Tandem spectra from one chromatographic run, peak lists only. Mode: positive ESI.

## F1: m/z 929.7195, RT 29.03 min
{"mass_to_charge": [886.7646,885.6086,841.6559,823.6777,680.4135,679.4202,661.4068,617.4302,603.3154,573.3998,533.3842,529.5176,485.3752,441.2672,397.2283,381.4622,353.2832,339.2811,337.3380,309.2703,265.2279,221.1359], "I": [18,48,38,21,23,100,18,20,26,22,19,23,32,43,34,23,48,51,19,52,56,44]}

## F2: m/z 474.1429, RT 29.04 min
{"mass_to_charge": [466.4476,465.4819,459.4677,383.3233,376.8142,353.1454,348.7963,340.9149,340.2059,309.1295,295.8381,287.0957,273.7554,265.2637,251.7420,243.2520,221.8766,221.1701,207.7838,199.1301,177.1920,133.1628], "I": [4,11,11,5,5,3,54,36,100,3,9,8,4,5,28,24,3,14,15,14,6,7]}

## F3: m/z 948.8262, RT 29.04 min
{"mass_to_charge": [932.6953,931.7532,930.6860,929.7026,679.5734,529.3832,485.4260,441.3513,397.3791,353.2815,339.2983,309.3265,265.2283,221.1367], "I": [11,32,51,100,5,2,3,3,3,5,4,4,4,2]}

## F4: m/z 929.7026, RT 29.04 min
{"mass_to_charge": [885.5341,841.6764,797.6813,709.6125,680.5621,679.4255,665.6241,617.4043,573.4296,558.9424,529.1887,485.2072,441.2829,397.3298,383.3033,353.3205,339.2644,337.2300,309.3843,267.3326,265.2937,221.1044], "I": [77,86,28,26,53,100,26,26,29,27,41,68,64,69,84,70,81,27,86,43,76,61]}

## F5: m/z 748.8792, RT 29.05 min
{"mass_to_charge": [746.7488,733.6538,732.7347,731.8057,730.8024,713.6724,680.7318,679.7359,662.6865,661.6778,608.7363,607.6645,606.6677,605.6703,594.6316,214.2560,197.1639], "I": [4,3,32,92,100,4,12,29,6,9,3,10,6,15,3,19,6]}

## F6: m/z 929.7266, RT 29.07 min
{"mass_to_charge": [885.7009,842.5858,841.4992,753.4203,709.5407,680.3989,679.4554,617.4828,559.3404,529.5566,485.3709,471.4344,441.3152,397.3026,383.3452,353.2394,339.1699,309.3370,275.3217,265.1188,223.1783,221.2623], "I": [70,22,63,26,28,22,100,17,26,43,29,20,34,43,60,52,47,59,28,48,18,41]}

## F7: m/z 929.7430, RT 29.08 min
{"mass_to_charge": [886.7041,885.5663,842.4822,841.6964,797.7422,709.7411,679.3585,665.7697,617.5393,603.3892,573.4740,529.5962,485.4256,441.4156,397.4404,383.3544,353.3019,339.3518,337.4076,309.3766,265.2940,221.2804], "I": [26,100,24,72,39,32,81,22,23,28,36,29,61,47,64,81,63,85,24,90,66,30]}

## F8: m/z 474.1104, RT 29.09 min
{"mass_to_charge": [465.4649,459.3791,376.9023,354.9301,349.4231,348.7433,341.3322,340.3490,339.1125,309.2562,295.8892,287.1381,273.7383,265.1920,243.2540,229.7708,221.2573,177.2028,133.1525], "I": [7,6,3,2,10,35,4,100,3,4,5,4,4,3,16,7,12,4,4]}

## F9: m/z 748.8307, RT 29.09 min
{"mass_to_charge": [746.7645,733.8749,732.7556,731.7161,730.6921,713.8122,681.6856,680.6736,679.6282,662.7492,661.6976,644.6525,608.6559,607.6187,606.6894,605.6590,406.3726,214.1701,197.2328], "I": [4,4,30,89,100,4,3,14,28,6,10,2,4,8,11,23,2,17,4]}

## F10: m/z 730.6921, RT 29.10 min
{"mass_to_charge": [715.7984,714.7868,713.7457,687.8584,686.8155,662.7719,661.7686,659.6542,644.8302], "I": [5,43,100,5,8,4,10,4,3]}

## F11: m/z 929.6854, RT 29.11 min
{"mass_to_charge": [886.6142,885.6570,841.6640,797.6738,709.5228,680.5960,679.5246,647.7129,621.6235,573.2064,529.2285,485.4572,441.4592,397.3510,383.3310,381.1546,353.2551,339.3843,337.3737,311.2343,309.3004,265.2710], "I": [21,75,100,31,22,27,100,20,18,18,26,21,62,45,60,18,65,70,18,17,35,76]}

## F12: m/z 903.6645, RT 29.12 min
{"mass_to_charge": [860.7720,859.6865,816.7490,815.5585,772.6571,771.4794,680.6222,679.4713,665.5040,595.4699,591.5027,533.4095,485.2955,441.3592,397.3646,357.1830,353.2732,314.3872,313.3419,309.2880,265.2201,221.1694], "I": [23,66,24,62,16,16,18,80,17,20,19,18,51,33,62,87,78,18,100,46,50,36]}

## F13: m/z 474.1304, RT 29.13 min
{"mass_to_charge": [465.4107,459.3940,420.9757,415.3750,383.4027,353.2564,349.9021,348.9090,341.3041,340.4016,309.3016,287.3180,273.8519,265.1458,251.7688,243.2971,221.2238,199.8947,199.1819,177.1887,133.1483,111.1378], "I": [12,8,3,2,3,2,2,48,3,100,3,6,4,4,23,18,13,2,8,6,4,3]}

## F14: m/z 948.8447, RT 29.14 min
{"mass_to_charge": [932.6394,931.7236,930.7239,929.7124,885.7476,679.4256,485.4268,441.2731,397.3058,383.2653,353.2597,339.2775,309.3082,265.1988], "I": [6,22,45,100,2,4,3,3,3,3,4,4,4,4]}

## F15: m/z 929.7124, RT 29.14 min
{"mass_to_charge": [886.6904,885.5943,842.7252,841.6306,797.6529,709.5347,680.4953,679.4657,603.5876,577.4923,573.4678,529.3961,485.3553,441.2473,397.2199,383.2725,353.2678,339.2769,309.2078,295.2816,265.2844,221.2357], "I": [38,77,34,78,28,23,26,100,28,20,21,31,44,56,46,60,57,83,68,21,70,35]}

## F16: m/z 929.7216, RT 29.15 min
{"mass_to_charge": [886.8315,885.8855,842.5449,841.7024,823.3045,735.3328,709.6342,680.5294,679.4787,661.3846,647.5104,603.3992,529.4528,485.2929,441.3842,397.3552,383.3326,381.3492,353.3515,309.3374,265.2775,221.2257], "I": [26,100,20,69,22,22,25,38,98,26,20,18,36,26,41,41,79,27,71,72,35,38]}

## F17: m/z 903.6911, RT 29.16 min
{"mass_to_charge": [886.3095,860.6709,859.6523,815.6486,771.6741,709.5690,680.3862,679.4102,621.3431,591.5702,573.4898,551.5262,529.4026,485.2921,399.4333,397.3452,357.2948,353.2392,313.3285,309.3005,265.2559,221.0989], "I": [19,22,44,48,18,21,21,76,18,18,27,16,34,37,18,33,100,32,53,58,60,35]}

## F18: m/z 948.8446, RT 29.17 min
{"mass_to_charge": [932.6721,931.7133,930.7219,929.6875,885.7894,679.4788,529.4547,485.5350,441.3815,397.2502,383.3369,353.3292,339.3799,309.2081,265.2433], "I": [6,23,48,100,3,4,2,3,3,3,4,4,4,5,3]}

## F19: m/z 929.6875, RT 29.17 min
{"mass_to_charge": [911.0865,885.5408,842.7645,841.7354,797.6016,709.7151,692.0860,679.4008,665.3734,617.4904,529.1946,485.2648,441.3732,397.2952,383.0361,353.2306,339.3217,309.1730,295.3674,267.1773,265.1650,221.2646], "I": [24,68,23,54,46,29,24,100,31,34,41,54,45,68,81,45,77,83,26,30,69,24]}

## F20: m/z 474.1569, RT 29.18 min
{"mass_to_charge": [465.4514,459.3710,397.3159,376.7213,353.2579,348.9597,341.3461,340.4118,309.2669,296.2715,287.2578,273.7886,265.2853,251.7226,243.2634,229.7831,221.2368,177.1502,133.1266,111.0687], "I": [9,5,2,4,3,56,5,100,4,2,8,4,4,23,23,11,12,5,5,3]}

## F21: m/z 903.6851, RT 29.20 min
{"mass_to_charge": [859.6464,816.8207,815.7554,753.3761,683.5931,679.5755,639.6316,617.4089,595.4449,573.4152,551.6509,529.3277,507.6531,485.3796,441.4050,397.3985,357.3006,353.3548,313.3427,309.2170,265.2609,221.2302], "I": [62,15,47,16,14,100,15,19,14,20,15,30,15,32,33,40,83,48,68,41,40,34]}

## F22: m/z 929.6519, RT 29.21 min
{"mass_to_charge": [886.6895,885.5967,841.7658,797.6130,753.5858,680.5569,679.5624,603.4669,573.4329,559.6209,529.4589,485.4864,441.4302,427.2413,425.4076,397.3835,383.2772,353.3710,339.3580,309.2765,265.2255,221.2447], "I": [28,50,47,21,15,20,100,21,49,22,31,37,40,21,18,37,75,55,42,43,62,22]}

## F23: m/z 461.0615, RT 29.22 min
{"mass_to_charge": [452.5312,439.0599,416.8192,415.4792,363.7403,357.2603,348.9408,341.9852,341.2845,340.4151,319.7276,313.3713,309.1667,296.0402,287.1555,265.1834,251.7524,243.7980,243.1588,221.2584,199.2445,177.1925], "I": [48,5,3,3,4,7,37,5,5,100,8,8,3,4,5,6,9,4,11,15,11,6]}

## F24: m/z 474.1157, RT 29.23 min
{"mass_to_charge": [466.1368,465.2968,459.3116,397.3765,383.3617,376.7557,353.2298,348.9444,341.3786,331.1520,295.7504,287.3080,273.7114,265.3286,251.7889,243.2609,221.2173,207.7619,199.1020,177.2024,133.1658,111.1132], "I": [7,18,13,6,5,7,5,100,6,6,20,14,6,17,47,42,27,24,21,12,11,8]}

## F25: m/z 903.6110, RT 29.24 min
{"mass_to_charge": [860.5349,859.6265,815.6163,797.4976,771.5949,753.6191,680.5998,679.5800,665.2902,595.6646,573.5298,529.4292,485.2201,441.2026,397.3524,358.1757,357.1818,353.3165,313.3270,309.3153,265.2730,221.1528], "I": [24,80,68,27,35,20,19,100,16,21,30,23,20,37,45,20,98,64,59,54,59,36]}

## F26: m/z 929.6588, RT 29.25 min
{"mass_to_charge": [885.5959,842.6873,841.5900,797.7892,709.6285,680.5218,679.4664,661.5087,647.3577,621.5892,573.3403,529.3703,515.5760,485.4117,441.5401,427.1527,397.3459,383.3478,353.3286,309.1648,265.2151,221.0888], "I": [56,18,36,22,17,33,100,21,16,19,30,32,15,27,29,18,44,47,65,54,36,30]}

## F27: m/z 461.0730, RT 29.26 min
{"mass_to_charge": [453.0564,452.3519,439.1559,416.8008,415.4010,363.9142,357.3507,348.9351,341.9676,341.3045,319.7958,313.2934,309.2349,295.8694,287.2209,273.7491,265.1934,251.7738,221.2241,207.7590,177.1931,133.1583], "I": [25,75,9,6,7,20,17,100,21,10,11,18,8,11,12,9,11,25,26,14,13,16]}

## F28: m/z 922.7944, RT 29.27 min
{"mass_to_charge": [906.7097,905.6776,904.6526,903.6099,859.6319,815.5626,679.5694,573.2658,485.3424,441.3701,397.2852,357.2732,353.2637,313.2817,309.1494,265.1891,221.1804], "I": [2,15,50,100,2,2,4,2,3,3,2,7,4,5,4,3,2]}

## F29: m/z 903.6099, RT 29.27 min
{"mass_to_charge": [860.6839,859.5986,816.6412,815.6086,771.5862,727.6258,680.5406,679.5044,639.5665,573.4828,533.2734,529.3782,485.3881,441.3748,397.2808,358.2246,357.2198,353.2709,313.3553,309.3191,265.1712,221.1999], "I": [32,86,20,72,25,17,25,87,16,19,17,41,32,35,51,17,100,50,84,64,56,32]}

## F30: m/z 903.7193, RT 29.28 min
{"mass_to_charge": [860.6409,859.6035,816.7110,815.7175,797.3649,709.3515,679.5256,617.5468,595.5755,577.3439,551.5048,529.4052,485.3839,441.4539,397.3385,358.3913,357.3015,353.2368,313.2910,309.1693,265.1080,221.2722], "I": [30,79,37,51,18,17,94,30,17,33,19,22,39,57,30,21,100,57,72,60,56,40]}

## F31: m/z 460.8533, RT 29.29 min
{"mass_to_charge": [453.0547,452.3503,438.8803,432.4156,417.0278,415.3759,364.0866,357.2788,353.4160,349.9407,348.9367,331.1230,319.7355,313.2850,309.2730,273.9330,265.2410,251.7798,229.9142,221.1470,177.1554,133.1349], "I": [22,64,10,6,5,8,15,15,6,5,100,5,14,19,6,7,19,26,23,33,18,22]}

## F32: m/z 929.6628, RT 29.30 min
{"mass_to_charge": [911.1895,886.6483,885.6794,841.5919,797.6708,680.4893,679.4451,665.6491,591.4370,573.5623,529.4023,485.2360,441.3377,397.3392,383.1293,353.3739,340.3812,339.3360,337.1653,309.3198,265.1572,221.1622], "I": [31,25,40,61,22,30,100,27,21,33,33,36,42,45,69,59,21,66,19,49,51,34]}

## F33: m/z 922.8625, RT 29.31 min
{"mass_to_charge": [906.7018,905.6602,904.7305,903.7399,859.7228,815.6065,679.4785,485.3226,441.2899,397.3924,357.2393,353.2778,313.3419,309.2164,265.2440,221.1742], "I": [2,12,43,100,2,2,4,3,2,3,5,4,4,4,3,2]}

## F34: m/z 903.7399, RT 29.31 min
{"mass_to_charge": [860.5157,859.6093,816.6651,815.5277,771.5799,709.5099,680.5234,679.5154,639.5705,595.5562,591.4747,529.3826,485.3207,441.3074,397.3715,358.3726,357.2740,353.2988,313.3538,309.1897,265.2255,221.0592], "I": [25,61,24,71,25,24,27,70,25,25,25,49,50,51,60,23,100,73,91,48,57,50]}

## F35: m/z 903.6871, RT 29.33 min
{"mass_to_charge": [860.5469,859.4821,815.5471,797.3759,753.4139,680.6197,679.4372,595.4896,573.4715,551.4547,529.3136,485.3579,441.2285,397.3381,358.2543,357.1964,355.4271,353.3014,313.2295,309.3233,265.2755,221.1478], "I": [28,66,92,20,20,19,79,25,28,34,23,40,59,61,29,100,21,36,74,69,44,32]}

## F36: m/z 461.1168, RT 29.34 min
{"mass_to_charge": [453.0126,452.3703,363.7155,357.2548,353.2373,348.9386,340.4079,319.8827,313.2608,309.2601,287.1951,265.2610,251.7993,221.2181,177.1541,133.1228], "I": [10,32,4,6,2,37,100,6,7,3,3,6,10,13,5,7]}

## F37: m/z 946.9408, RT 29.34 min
{"mass_to_charge": [944.6130,931.7372,930.6573,929.7953,929.1289,927.6148,885.5541,841.6368,679.4114,573.5052,529.3532,485.3457,441.2562,397.2953,383.2135,353.3786,339.3000,309.3414,265.2119,221.1662], "I": [11,3,45,100,17,10,2,3,7,2,2,3,4,4,5,3,4,4,5,3]}

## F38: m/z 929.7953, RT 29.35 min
{"mass_to_charge": [911.5069,886.7853,885.6213,842.6980,841.6667,823.3787,797.7954,753.6262,680.4474,679.4539,665.4838,573.4587,529.3400,485.4764,441.3119,397.3970,383.3790,353.2679,339.3695,309.1658,265.1957,221.1555], "I": [20,19,61,14,53,13,13,13,18,100,17,18,39,30,34,38,54,27,53,54,32,29]}

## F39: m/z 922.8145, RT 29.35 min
{"mass_to_charge": [905.6802,904.7327,903.7028,859.6689,679.4251,485.3027,441.3041,397.2307,357.2573,353.3095,313.2692,309.2790,265.2498], "I": [14,49,100,2,4,2,2,3,5,3,5,3,4]}

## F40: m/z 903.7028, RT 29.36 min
{"mass_to_charge": [860.6890,859.6370,815.6360,771.5560,683.6646,680.4933,679.4590,621.3669,595.5648,573.4951,529.3143,485.2681,441.2086,397.2804,357.1892,355.4197,353.2531,313.2270,309.3038,267.2276,265.2238,221.1494], "I": [18,71,59,33,26,22,100,17,17,26,20,36,44,46,99,18,56,76,71,27,50,56]}

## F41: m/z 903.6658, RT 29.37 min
{"mass_to_charge": [859.7034,815.9322,815.2921,680.5942,679.5630,665.2979,639.6893,621.3069,617.3572,595.5168,573.4307,551.4559,529.4597,485.4402,441.4119,397.3350,357.2690,353.3569,313.3282,309.2576,265.2606,221.1882], "I": [68,27,21,28,96,19,18,22,19,18,30,18,34,33,51,53,100,50,82,70,62,40]}

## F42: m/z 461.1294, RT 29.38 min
{"mass_to_charge": [453.0564,452.3035,439.0345,415.3189,363.7560,357.3102,348.9451,341.9470,341.3092,340.3983,319.7396,313.3189,309.1102,295.8729,287.1720,265.1550,251.7978,229.8401,221.1034,199.2540,177.1862,133.0901], "I": [12,29,4,3,5,5,33,6,6,100,5,6,3,3,5,6,10,8,9,7,6,6]}

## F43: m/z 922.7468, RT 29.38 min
{"mass_to_charge": [906.7154,905.6450,904.6871,903.7419,859.6887,679.5878,529.2911,485.3040,441.3614,397.3532,357.2522,313.3351,309.3522,265.1724,221.2358], "I": [2,15,45,100,3,4,2,2,3,3,6,5,3,4,2]}

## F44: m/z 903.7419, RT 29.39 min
{"mass_to_charge": [860.7349,859.6418,816.8282,815.6989,797.4540,771.5716,727.5488,709.3745,680.4957,679.4665,639.5806,573.3644,529.3762,485.3815,441.2300,397.2226,357.2762,353.2813,313.3347,309.2612,265.2532,221.2293], "I": [27,60,21,58,18,22,17,18,23,87,25,22,36,30,48,55,100,57,74,66,49,22]}

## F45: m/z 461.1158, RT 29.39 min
{"mass_to_charge": [452.9374,452.2971,443.0656,439.1374,425.0766,415.1374,393.1054,363.6785,357.2641,348.9874,319.7316,313.2721,287.2354,265.1372,251.8283,243.1687,229.7685,221.2206,207.8037,199.2549,177.1470,133.1618], "I": [27,76,39,12,44,26,9,12,15,100,18,18,11,17,24,31,19,28,14,18,16,18]}

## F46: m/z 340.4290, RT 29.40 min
{"mass_to_charge": [319.7216,309.2574,296.3126,265.2031,243.8871,243.1199,221.2103,200.1715,199.1937,177.8478,177.0892,146.0809,133.0605], "I": [2,3,12,12,24,75,86,5,100,4,50,4,39]}

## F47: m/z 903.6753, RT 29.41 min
{"mass_to_charge": [860.8129,859.6099,815.6249,797.5609,727.6096,709.4691,680.5071,679.5054,621.2497,595.4492,573.4538,529.4916,485.4144,441.3141,397.3915,358.3524,357.2607,353.2680,313.2953,309.2654,265.2289,223.2331], "I": [18,71,68,21,18,16,25,93,18,18,23,22,37,28,49,20,100,30,58,63,31,18]}

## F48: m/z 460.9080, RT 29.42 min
{"mass_to_charge": [453.0085,452.3232,415.3917,408.1221,363.9162,357.2794,348.9622,341.9508,340.9113,340.2596,319.9158,313.3452,309.1958,295.8663,287.1616,273.7836,265.2466,251.7532,243.1569,229.7664,199.2399,133.0428], "I": [13,35,5,4,8,10,49,9,33,100,8,8,5,6,3,4,11,14,14,8,9,9]}

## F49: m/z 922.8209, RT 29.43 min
{"mass_to_charge": [906.7000,905.7131,904.7238,903.6638,859.6887,679.5475,529.4439,485.4921,441.3856,397.4404,357.2491,353.2152,313.2846,309.2327,265.3186], "I": [3,13,48,100,2,5,2,2,3,4,6,3,5,4,4]}

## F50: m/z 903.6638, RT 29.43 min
{"mass_to_charge": [860.7764,859.7039,816.7213,815.7263,771.6064,727.4984,679.4766,639.7014,621.3799,577.4918,573.2941,551.7036,529.3708,485.3828,441.3882,397.2976,357.3471,353.1750,313.3127,309.1740,265.2007,221.0678], "I": [18,49,21,74,28,16,87,22,15,18,22,18,26,29,29,43,100,49,64,50,44,22]}

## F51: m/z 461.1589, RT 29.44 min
{"mass_to_charge": [452.5300,443.0284,425.0456,415.0797,393.0807,380.3820,363.9082,357.2538,348.8575,341.8039,340.9597,340.2605,320.0169,313.2435,273.8290,265.3235,251.7759,243.9547,243.1434,229.7850,177.1030,133.1249], "I": [52,23,25,19,8,5,11,8,39,8,44,100,9,9,5,9,13,5,13,9,8,10]}

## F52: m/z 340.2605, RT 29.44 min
{"mass_to_charge": [327.2677,325.7870,319.3879,318.3227,296.2164,287.1803,265.9190,265.1526,243.8200,243.1933,222.2792,199.9302,199.1971,195.1295,185.0968,177.1872,175.1871,155.8989,155.1249,123.9644], "I": [3,3,6,15,8,11,6,26,42,100,5,18,79,3,2,96,2,18,19,2]}

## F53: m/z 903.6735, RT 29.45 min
{"mass_to_charge": [885.2869,859.5684,816.6920,815.5710,797.6672,727.6238,679.3812,661.5639,591.4070,573.3812,551.6144,529.2964,485.3785,441.3118,397.4514,357.3799,353.3931,313.3165,309.3347,265.1711,221.2158,219.0211], "I": [18,65,21,61,29,25,100,21,19,25,18,23,30,23,53,75,43,64,56,49,30,20]}

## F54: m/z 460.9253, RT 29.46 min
{"mass_to_charge": [452.4391,439.1669,416.7305,415.3646,363.6952,357.2866,348.9146,342.0104,341.3162,340.4117,319.7529,313.3384,309.1398,295.9255,287.3364,265.2007,251.8042,243.2566,229.7520,221.2818,199.1872,177.2287], "I": [38,3,4,3,4,7,37,6,5,100,5,6,2,4,4,7,9,14,7,13,6,6]}

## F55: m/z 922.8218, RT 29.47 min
{"mass_to_charge": [906.6701,905.6684,904.6970,903.6646,859.7029,679.4763,485.3848,441.2708,397.3585,357.2170,353.2952,313.2617,309.2637,265.2815,221.1353], "I": [3,14,48,100,2,4,3,3,4,7,4,5,5,4,2]}

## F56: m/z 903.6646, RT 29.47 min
{"mass_to_charge": [860.5580,859.5867,816.6843,815.5925,683.7164,680.6181,679.5090,639.4253,595.6335,591.4895,577.5128,573.4244,529.3520,485.3231,441.3232,397.3252,357.2384,353.2714,313.3876,309.2751,265.2392,221.2277], "I": [17,77,31,59,21,21,100,31,17,18,17,28,27,43,41,43,92,55,96,43,63,40]}

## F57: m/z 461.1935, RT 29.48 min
{"mass_to_charge": [453.0171,452.2968,443.0863,442.4704,425.0122,415.1132,392.9909,363.6693,357.3036,348.9621,342.0652,340.9607,340.2161,319.9100,313.2928,287.3401,265.2635,251.7905,243.1570,199.1717,177.1783,133.1782], "I": [18,50,21,7,30,23,8,7,11,50,12,48,100,9,10,9,10,13,12,10,10,11]}

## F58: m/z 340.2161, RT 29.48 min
{"mass_to_charge": [318.2691,297.7354,296.8821,296.2821,287.1789,265.1613,244.0714,243.2795,221.1341,177.1438,155.1775,133.0880,124.1656,102.1259], "I": [13,2,10,11,10,12,2,100,68,68,12,37,3,2]}

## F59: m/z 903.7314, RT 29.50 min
{"mass_to_charge": [859.6184,816.6772,815.6868,727.7286,709.4733,680.6424,679.6141,639.5351,595.5305,591.6248,573.4071,551.5492,529.3503,485.3269,441.3022,397.3751,357.3242,353.3112,311.3115,309.2100,265.1058,221.1798], "I": [85,28,35,23,20,29,89,18,22,19,18,26,31,32,58,62,100,55,20,66,63,30]}

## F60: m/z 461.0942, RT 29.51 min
{"mass_to_charge": [453.4734,452.5053,439.1407,416.9012,415.3714,363.7793,357.3091,348.9362,340.3520,319.9093,309.2694,287.1668,265.2522,251.7720,243.2801,207.7828,199.8266,199.1409,177.1899,133.1552], "I": [2,40,4,3,3,5,5,31,100,7,3,3,7,11,13,5,2,8,6,7]}

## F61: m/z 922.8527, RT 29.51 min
{"mass_to_charge": [906.5954,905.6279,904.6385,903.6871,859.5964,679.3997,529.3215,485.3660,441.2596,397.3055,357.2338,353.3488,313.3323,309.2606,265.2178,221.1785], "I": [3,16,46,100,2,4,2,2,2,3,6,4,5,5,4,3]}

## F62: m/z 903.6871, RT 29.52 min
{"mass_to_charge": [860.7199,859.6890,815.7392,797.5840,771.6702,683.5453,680.5311,679.5040,665.3183,617.2901,573.4029,529.4846,485.4236,441.3768,397.3537,357.3585,353.2618,313.3550,309.2620,265.2321,223.2207,221.2649], "I": [25,65,70,16,29,16,23,100,16,17,22,27,31,40,50,73,69,70,61,48,16,38]}

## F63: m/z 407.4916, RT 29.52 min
{"mass_to_charge": [361.4101,360.4210], "I": [24,100]}

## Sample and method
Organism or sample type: Halalkaliarchaeum desulfuricum
Instrument: LTQ XL
Material: archaeal biomass lipid extract
Setting: hypersaline lake isolate
Study: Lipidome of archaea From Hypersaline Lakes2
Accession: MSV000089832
